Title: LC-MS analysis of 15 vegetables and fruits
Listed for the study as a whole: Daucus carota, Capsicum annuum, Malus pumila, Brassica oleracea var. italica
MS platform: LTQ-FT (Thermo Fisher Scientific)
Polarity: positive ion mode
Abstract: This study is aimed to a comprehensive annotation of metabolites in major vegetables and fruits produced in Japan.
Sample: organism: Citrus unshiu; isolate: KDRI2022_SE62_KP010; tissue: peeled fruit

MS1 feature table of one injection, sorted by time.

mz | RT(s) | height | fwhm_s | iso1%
560.321 | 2476 | 1.7e4 | 31 | -
360.212 | 2478 | 6.6e4 | 12 | -
892.248 | 2478 | 4.7e4 | 10 | -
785.211 | 2478 | 4.7e4 | 12 | -
901.258 | 2478 | 2.3e4 | 19 | -
248.113 | 2478 | 1.3e4 | 24 | -
364.223 | 2481 | 5.8e4 | 16 | -
790.293 | 2483 | 4.9e4 | 19 | -
204.086 | 2483 | 3.8e4 | 369 | -
920.300 | 2483 | 3.2e4 | 16 | -
615.792 | 2483 | 2.7e4 | 95 | -
254.101 | 2483 | 1.7e4 | 24 | -
577.276 | 2486 | 7.8e4 | 14 | -
317.065 | 2486 | 2.3e4 | 14 | -
207.159 | 2486 | 9.1e3 | 16 | -
543.235 | 2489 | 1.1e5 | 16 | -
738.260 | 2489 | 6.6e4 | 25 | 46
318.181 | 2489 | 6.3e4 | 14 | -
500.344 | 2489 | 2.8e4 | 23 | -
748.644 | 2499 | 5.1e4 | 70 | -
435.129 | 2503 | 5.2e4 | 19 | -
565.155 | 2503 | 4.5e4 | 16 | -
801.204 | 2503 | 4.2e4 | 29 | -
619.164 | 2503 | 3.0e4 | 19 | -
675.749 | 2507 | 7.1e4 | 46 | -
451.122 | 2507 | 5.5e4 | 19 | -
627.193 | 2507 | 4.8e4 | 19 | -
306.170 | 2507 | 3.5e4 | 20 | -
289.070 | 2507 | 2.8e4 | 23 | -
356.189 | 2510 | 9.8e4 | 15 | -
750.205 | 2510 | 5.9e4 | 110 | -
562.955 | 2510 | 2.7e4 | 71 | -
199.029 | 2510 | 1.1e4 | 43 | -
495.182 | 2514 | 5.1e4 | 13 | -
511.157 | 2514 | 4.8e4 | 16 | -
455.190 | 2514 | 4.1e4 | 16 | -
518.259 | 2514 | 3.6e4 | 32 | -
207.138 | 2514 | 2.1e4 | 25 | -
348.274 | 2518 | 3.7e4 | 25 | -
641.170 | 2523 | 8.7e4 | 17 | -
369.081 | 2523 | 1.9e4 | 24 | -
541.229 | 2528 | 3.3e4 | 18 | -
771.196 | 2531 | 1.1e5 | 15 | 30
476.176 | 2531 | 1.1e5 | 18 | -
531.207 | 2531 | 3.9e4 | 31 | -
230.102 | 2531 | 2.6e4 | 274 | -
504.207 | 2531 | 2.1e4 | 16 | -
481.133 | 2531 | 2.0e4 | 13 | -
506.187 | 2535 | 7.8e4 | 18 | -
471.186 | 2535 | 3.3e4 | 16 | -
145.049 | 2535 | 1.4e4 | 59 | -
434.201 | 2538 | 5.1e4 | 16 | -
212.118 | 2538 | 1.6e4 | 25 | -
474.204 | 2541 | 7.6e4 | 21 | -
380.219 | 2541 | 2.3e4 | 20 | -
336.192 | 2544 | 6.8e4 | 15 | -
411.140 | 2544 | 3.8e4 | 18 | -
389.218 | 2544 | 2.2e4 | 54 | -
465.102 | 2548 | 1.1e5 | 16 | -
805.290 | 2548 | 9.6e4 | 19 | -
968.344 | 2548 | 6.6e4 | 19 | -
673.221 | 2548 | 6.3e4 | 47 | -
303.050 | 2548 | 6.3e4 | 16 | -
670.292 | 2548 | 4.2e4 | 28 | -
748.641 | 2548 | 4.2e4 | 28 | -
366.202 | 2548 | 3.6e4 | 16 | -
847.068 | 2548 | 2.4e4 | 34 | -
387.164 | 2548 | 2.0e4 | 22 | -
446.166 | 2548 | 2.0e4 | 19 | -
350.207 | 2552 | 6.0e4 | 13 | -
387.201 | 2552 | 4.8e4 | 16 | -
195.088 | 2552 | 2.1e4 | 80 | -
612.280 | 2552 | 1.8e4 | 16 | -
313.154 | 2556 | 1.1e5 | 19 | -
290.123 | 2556 | 3.7e4 | 26 | -
248.112 | 2556 | 1.2e4 | 38 | -
441.307 | 2561 | 2.6e4 | 16 | -
829.459 | 2561 | 2.4e4 | 14 | -
462.197 | 2561 | 2.2e4 | 14 | -
627.189 | 2561 | 1.7e4 | 21 | -
757.424 | 2564 | 7.1e4 | 8 | -
846.073 | 2564 | 2.3e4 | 70 | -
223.133 | 2566 | 7.7e4 | 17 | -
848.259 | 2566 | 6.0e4 | 12 | -
378.175 | 2566 | 5.6e4 | 15 | -
264.159 | 2566 | 4.0e4 | 19 | -
401.106 | 2566 | 1.4e4 | 14 | -
207.159 | 2566 | 1.2e4 | 64 | -
512.228 | 2569 | 1.1e5 | 19 | -
344.254 | 2569 | 7.6e4 | 15 | -
402.211 | 2569 | 7.4e4 | 17 | -
475.215 | 2569 | 6.8e4 | 15 | 30
715.354 | 2569 | 4.4e4 | 36 | -
407.166 | 2569 | 3.0e4 | 15 | -
835.304 | 2569 | 2.8e4 | 16 | -
851.265 | 2569 | 2.6e4 | 14 | -
716.346 | 2569 | 1.7e4 | 15 | -
430.243 | 2572 | 4.5e4 | 17 | -
514.225 | 2572 | 3.8e4 | 16 | -
252.086 | 2572 | 3.5e4 | 29 | -
625.176 | 2575 | 1.1e5 | 19 | 27
485.201 | 2575 | 6.9e4 | 16 | -
525.194 | 2575 | 6.8e4 | 19 | -
307.102 | 2575 | 3.6e4 | 19 | -
383.096 | 2575 | 2.4e4 | 27 | -
394.197 | 2577 | 7.2e4 | 13 | -
541.169 | 2577 | 3.6e4 | 16 | -
195.066 | 2577 | 8.0e3 | 15 | -
199.988 | 2579 | 1.1e4 | 69 | -
562.072 | 2582 | 2.3e4 | 15 | -
225.148 | 2582 | 1.8e4 | 31 | -
369.117 | 2582 | 1.4e4 | 12 | -
967.384 | 2585 | 1.0e5 | 12 | 49
455.190 | 2585 | 9.8e4 | 19 | 23
962.424 | 2585 | 9.7e4 | 12 | -
207.138 | 2585 | 6.3e4 | 19 | -
588.264 | 2585 | 5.1e4 | 17 | -
639.154 | 2585 | 4.4e4 | 19 | -
463.253 | 2585 | 4.2e4 | 12 | -
516.244 | 2585 | 3.1e4 | 15 | -
350.207 | 2585 | 3.1e4 | 14 | -
543.165 | 2585 | 2.7e4 | 17 | -
394.896 | 2585 | 1.7e4 | 20 | -
614.273 | 2588 | 4.3e4 | 22 | -
576.263 | 2588 | 2.8e4 | 18 | -
751.774 | 2588 | 2.3e4 | 29 | -
484.220 | 2591 | 3.0e4 | 9 | -
595.163 | 2591 | 2.7e4 | 17 | -
534.253 | 2591 | 2.6e4 | 18 | -
471.182 | 2594 | 9.9e4 | 12 | -
469.181 | 2594 | 8.9e4 | 19 | -
652.242 | 2594 | 5.9e4 | 14 | -
346.258 | 2594 | 3.6e4 | 14 | -
350.289 | 2597 | 2.1e4 | 31 | -
599.246 | 2602 | 1.1e5 | 20 | -
507.223 | 2602 | 6.8e4 | 20 | -
581.265 | 2602 | 3.7e4 | 24 | -
1055.434 | 2602 | 3.2e4 | 19 | -
445.222 | 2607 | 5.3e4 | 21 | -
581.184 | 2610 | 5.9e4 | 24 | -
843.097 | 2610 | 5.4e4 | 44 | -
962.241 | 2610 | 4.7e4 | 152 | -
613.690 | 2610 | 3.3e4 | 41 | -
669.466 | 2610 | 1.9e4 | 25 | -
1318.550 | 2614 | 1.1e5 | 15 | -
675.750 | 2614 | 9.9e4 | 72 | -
633.253 | 2614 | 8.8e4 | 19 | 32
743.239 | 2614 | 7.5e4 | 41 | -
378.238 | 2614 | 5.9e4 | 15 | -
427.213 | 2614 | 4.3e4 | 19 | -
486.218 | 2614 | 4.2e4 | 27 | -
443.206 | 2614 | 4.1e4 | 19 | -
615.794 | 2614 | 3.3e4 | 73 | -
406.206 | 2614 | 2.9e4 | 24 | -
614.383 | 2614 | 1.6e4 | 36 | -
712.316 | 2618 | 8.5e4 | 19 | -
689.221 | 2618 | 8.1e4 | 27 | 39
614.739 | 2618 | 8.0e4 | 159 | -
696.324 | 2618 | 6.4e4 | 23 | -
651.264 | 2618 | 6.2e4 | 28 | -
704.174 | 2618 | 6.2e4 | 27 | 57
670.731 | 2618 | 5.6e4 | 15 | -
425.196 | 2618 | 5.4e4 | 19 | -
375.182 | 2618 | 4.4e4 | 19 | -
453.191 | 2618 | 3.6e4 | 28 | -
415.160 | 2622 | 8.3e4 | 19 | -
415.233 | 2622 | 6.4e4 | 32 | -
816.390 | 2622 | 5.2e4 | 11 | -
517.231 | 2622 | 3.2e4 | 31 | -
358.270 | 2626 | 7.6e4 | 16 | -
499.217 | 2626 | 4.7e4 | 31 | -
529.193 | 2629 | 8.9e4 | 20 | -
839.332 | 2629 | 7.2e4 | 24 | 35
374.144 | 2629 | 4.4e4 | 23 | -
641.256 | 2629 | 4.4e4 | 16 | -
623.251 | 2633 | 4.2e4 | 20 | -
761.265 | 2638 | 8.6e4 | 16 | -
615.207 | 2638 | 6.5e4 | 12 | -
515.228 | 2638 | 4.8e4 | 16 | -
413.217 | 2638 | 4.7e4 | 16 | -
627.193 | 2638 | 4.5e4 | 27 | -
401.108 | 2638 | 3.1e4 | 23 | -
453.232 | 2638 | 3.0e4 | 16 | -
513.169 | 2638 | 1.9e4 | 23 | -
263.128 | 2642 | 1.1e5 | 18 | -
460.217 | 2642 | 8.6e4 | 18 | 43
425.179 | 2642 | 5.6e4 | 16 | -
443.190 | 2642 | 3.1e4 | 16 | -
491.215 | 2642 | 2.8e4 | 14 | -
831.305 | 2645 | 8.6e4 | 20 | 44
1155.409 | 2645 | 7.6e4 | 23 | -
685.249 | 2645 | 4.8e4 | 16 | -
441.307 | 2645 | 2.2e4 | 13 | -
614.043 | 2645 | 1.2e4 | 24 | -
417.176 | 2649 | 1.6e4 | 16 | -
611.142 | 2649 | 1.2e4 | 21 | -
654.418 | 2652 | 4.9e4 | 12 | -
947.316 | 2654 | 6.2e4 | 12 | -
376.225 | 2654 | 1.9e4 | 13 | -
207.159 | 2654 | 1.2e4 | 20 | -
845.234 | 2658 | 7.1e4 | 31 | 44
685.344 | 2658 | 2.5e4 | 17 | -
269.138 | 2661 | 1.1e5 | 20 | -
448.217 | 2661 | 8.2e4 | 17 | -
251.128 | 2661 | 4.7e4 | 18 | -
603.293 | 2661 | 4.0e4 | 12 | -
415.233 | 2661 | 2.7e4 | 14 | -
713.229 | 2661 | 2.7e4 | 18 | -
266.102 | 2661 | 2.2e4 | 17 | -
378.238 | 2665 | 6.2e4 | 24 | -
779.291 | 2665 | 3.8e4 | 14 | -
495.183 | 2665 | 2.7e4 | 15 | -
599.250 | 2665 | 2.0e4 | 20 | -
612.203 | 2665 | 1.7e4 | 14 | -
195.088 | 2665 | 1.5e4 | 47 | -
465.103 | 2669 | 9.0e4 | 15 | -
677.282 | 2669 | 8.1e4 | 34 | -
659.269 | 2669 | 8.0e4 | 52 | -
358.270 | 2672 | 8.6e4 | 15 | -
417.102 | 2672 | 4.4e4 | 15 | -
581.342 | 2676 | 7.7e4 | 26 | -
785.209 | 2676 | 6.9e4 | 34 | -
651.149 | 2676 | 6.3e4 | 29 | -
748.642 | 2680 | 1.1e5 | 20 | -
843.093 | 2680 | 1.1e5 | 34 | -
967.417 | 2680 | 9.0e4 | 20 | -
603.170 | 2680 | 7.4e4 | 29 | 32
581.372 | 2680 | 7.4e4 | 17 | -
610.568 | 2680 | 6.7e4 | 34 | -
615.792 | 2680 | 6.6e4 | 26 | -
580.967 | 2680 | 5.7e4 | 20 | 46
613.691 | 2680 | 5.5e4 | 34 | -
611.606 | 2680 | 4.6e4 | 20 | -
562.071 | 2680 | 3.8e4 | 20 | -
962.239 | 2685 | 9.3e4 | 29 | -
518.225 | 2685 | 8.3e4 | 15 | -
401.123 | 2685 | 5.6e4 | 19 | -
581.407 | 2685 | 5.5e4 | 23 | -
116.240 | 2685 | 5.0e4 | 12 | -
580.870 | 2685 | 5.0e4 | 19 | -
581.503 | 2685 | 4.7e4 | 23 | -
580.935 | 2685 | 4.5e4 | 23 | 82
581.627 | 2685 | 2.1e4 | 20 | -
619.140 | 2689 | 6.6e4 | 29 | -
680.101 | 2689 | 4.2e4 | 26 | -
230.102 | 2689 | 2.2e4 | 97 | -
743.242 | 2692 | 4.3e4 | 34 | -
598.215 | 2692 | 3.3e4 | 26 | -
479.118 | 2698 | 1.1e5 | 17 | -
306.170 | 2698 | 8.5e4 | 31 | -
317.065 | 2698 | 8.2e4 | 18 | -
409.186 | 2698 | 4.0e4 | 20 | -
391.283 | 2703 | 2.6e4 | 57 | -
543.268 | 2709 | 9.5e4 | 19 | -
470.239 | 2713 | 5.2e4 | 19 | -
468.214 | 2723 | 8.9e4 | 13 | -
846.068 | 2727 | 4.2e4 | 46 | -
669.468 | 2727 | 2.5e4 | 18 | -
641.183 | 2731 | 1.1e5 | 17 | -
993.283 | 2731 | 9.6e4 | 22 | -
455.206 | 2731 | 8.4e4 | 18 | -
675.261 | 2731 | 5.4e4 | 18 | -
966.324 | 2731 | 4.0e4 | 22 | -
743.237 | 2735 | 1.1e5 | 22 | 37
438.259 | 2735 | 8.6e4 | 18 | -
419.189 | 2735 | 7.2e4 | 14 | -
410.228 | 2735 | 7.0e4 | 18 | -
375.191 | 2735 | 6.7e4 | 18 | -
457.206 | 2735 | 3.7e4 | 18 | -
415.184 | 2740 | 6.6e4 | 18 | -
959.681 | 2759 | 9.5e4 | 35 | -
613.113 | 2759 | 6.2e4 | 28 | -
655.242 | 2759 | 4.6e4 | 24 | -
1124.115 | 2762 | 1.1e5 | 25 | -
721.234 | 2762 | 1.1e5 | 12 | -
751.774 | 2762 | 9.4e4 | 28 | -
1120.606 | 2762 | 8.7e4 | 26 | -
612.407 | 2762 | 7.1e4 | 25 | -
611.543 | 2762 | 7.0e4 | 21 | -
610.385 | 2762 | 5.8e4 | 25 | -
612.841 | 2762 | 3.9e4 | 22 | -
611.446 | 2765 | 1.1e5 | 26 | 52
562.953 | 2765 | 1.0e5 | 22 | -
610.198 | 2765 | 9.4e4 | 21 | -
612.479 | 2765 | 8.3e4 | 22 | -
611.989 | 2765 | 7.9e4 | 12 | 146
562.074 | 2765 | 6.1e4 | 35 | -
612.805 | 2765 | 5.3e4 | 18 | 86
615.788 | 2768 | 1.1e5 | 33 | -
610.494 | 2768 | 6.0e4 | 18 | -
613.347 | 2768 | 5.0e4 | 18 | -
610.347 | 2768 | 4.2e4 | 28 | -
612.515 | 2768 | 3.8e4 | 26 | -
747.872 | 2771 | 5.5e4 | 28 | -
620.692 | 2771 | 4.6e4 | 21 | -
475.213 | 2774 | 6.5e4 | 35 | -
634.181 | 2774 | 5.5e4 | 22 | -
706.144 | 2777 | 9.3e4 | 16 | 29
681.162 | 2777 | 7.4e4 | 12 | -
371.206 | 2783 | 7.6e4 | 14 | -
546.218 | 2783 | 2.6e4 | 14 | -
473.200 | 2790 | 8.5e4 | 18 | -
397.232 | 2794 | 6.8e4 | 23 | -
805.291 | 2794 | 4.5e4 | 15 | -
703.343 | 2794 | 3.5e4 | 16 | -
467.239 | 2794 | 2.7e4 | 15 | -
390.131 | 2798 | 7.2e4 | 20 | -
374.157 | 2798 | 6.7e4 | 20 | -
754.290 | 2798 | 5.7e4 | 23 | -
471.206 | 2798 | 3.9e4 | 19 | -
401.180 | 2806 | 3.6e4 | 15 | -
595.166 | 2809 | 1.5e4 | 19 | -
416.263 | 2813 | 8.4e4 | 17 | -
393.188 | 2813 | 7.1e4 | 17 | -
209.153 | 2813 | 6.4e4 | 14 | -
409.162 | 2813 | 6.1e4 | 17 | -
725.376 | 2813 | 3.7e4 | 14 | -
248.113 | 2813 | 1.1e4 | 24 | -
373.223 | 2816 | 5.4e4 | 16 | -
469.221 | 2816 | 3.0e4 | 13 | -
751.762 | 2816 | 1.6e4 | 30 | -
145.049 | 2816 | 6.1e3 | 16 | -
702.332 | 2819 | 7.6e4 | 16 | -
216.123 | 2819 | 2.9e4 | 188 | -
325.114 | 2823 | 1.6e4 | 66 | -
501.233 | 2826 | 5.0e4 | 23 | -
391.284 | 2826 | 2.9e4 | 493 | -
369.155 | 2826 | 2.0e4 | 42 | -
574.360 | 2830 | 1.0e5 | 14 | -
508.237 | 2830 | 3.8e4 | 14 | -
387.164 | 2830 | 3.1e4 | 18 | -
617.242 | 2830 | 2.9e4 | 21 | -
195.087 | 2830 | 1.4e4 | 54 | -
479.118 | 2833 | 1.1e5 | 21 | 20
1124.104 | 2833 | 1.8e4 | 24 | -
199.029 | 2833 | 1.1e4 | 26 | -
350.217 | 2837 | 1.0e5 | 17 | -
764.370 | 2837 | 9.7e4 | 17 | -
411.113 | 2837 | 8.2e4 | 17 | -
874.369 | 2837 | 7.7e4 | 16 | -
355.173 | 2837 | 4.4e4 | 27 | -
652.279 | 2842 | 4.9e4 | 18 | -
404.191 | 2842 | 3.6e4 | 18 | -
388.160 | 2842 | 3.6e4 | 18 | -
387.128 | 2842 | 2.8e4 | 17 | -
225.112 | 2842 | 2.4e4 | 18 | -
492.246 | 2842 | 1.3e4 | 17 | -
751.256 | 2860 | 1.1e5 | 22 | -
737.258 | 2860 | 9.7e4 | 22 | 30
766.211 | 2860 | 9.6e4 | 22 | 78
677.279 | 2860 | 9.2e4 | 17 | -
747.091 | 2860 | 8.0e4 | 36 | -
964.824 | 2860 | 6.7e4 | 17 | -
610.567 | 2860 | 6.3e4 | 22 | -
748.643 | 2860 | 6.3e4 | 38 | -
496.233 | 2860 | 6.2e4 | 18 | -
959.679 | 2860 | 6.0e4 | 32 | -
1442.642 | 2860 | 5.0e4 | 18 | -
674.483 | 2860 | 4.6e4 | 22 | -
613.690 | 2860 | 4.5e4 | 36 | -
396.641 | 2860 | 4.4e4 | 17 | -
839.164 | 2860 | 4.4e4 | 32 | -
514.241 | 2860 | 2.8e4 | 27 | -
531.240 | 2860 | 1.8e4 | 13 | -
847.064 | 2865 | 3.1e4 | 30 | -
745.548 | 2865 | 2.7e4 | 27 | -
612.307 | 2865 | 1.9e4 | 44 | -
207.159 | 2865 | 1.3e4 | 73 | -
362.217 | 2882 | 3.9e4 | 17 | -
325.114 | 2882 | 1.6e4 | 28 | -
506.223 | 2890 | 5.0e4 | 21 | -
613.201 | 2890 | 4.7e4 | 25 | -
697.198 | 2895 | 3.8e4 | 18 | -
483.222 | 2899 | 7.6e4 | 21 | -
612.994 | 2899 | 9.5e3 | 37 | -
790.237 | 2910 | 1.0e5 | 25 | 44
717.273 | 2910 | 9.1e4 | 28 | -
615.796 | 2910 | 5.1e4 | 25 | -
748.199 | 2910 | 4.7e4 | 25 | -
846.073 | 2910 | 3.2e4 | 38 | -
515.353 | 2910 | 1.8e4 | 25 | -
750.204 | 2913 | 1.1e5 | 28 | -
497.213 | 2913 | 1.1e5 | 21 | 30
496.233 | 2913 | 9.3e4 | 21 | -
491.227 | 2913 | 8.6e4 | 21 | -
747.084 | 2913 | 8.3e4 | 21 | -
359.185 | 2913 | 7.4e4 | 21 | -
469.221 | 2913 | 7.4e4 | 21 | -
962.240 | 2913 | 6.7e4 | 25 | -
733.249 | 2913 | 6.5e4 | 28 | -
749.208 | 2913 | 6.2e4 | 18 | -
714.767 | 2913 | 6.1e4 | 17 | -
674.483 | 2913 | 5.6e4 | 24 | -
427.211 | 2913 | 4.9e4 | 17 | -
719.248 | 2913 | 4.6e4 | 25 | -
967.430 | 2913 | 4.5e4 | 41 | -
551.248 | 2913 | 4.2e4 | 17 | -
795.214 | 2913 | 3.2e4 | 25 | -
611.598 | 2913 | 1.9e4 | 28 | -
195.088 | 2913 | 1.5e4 | 122 | -
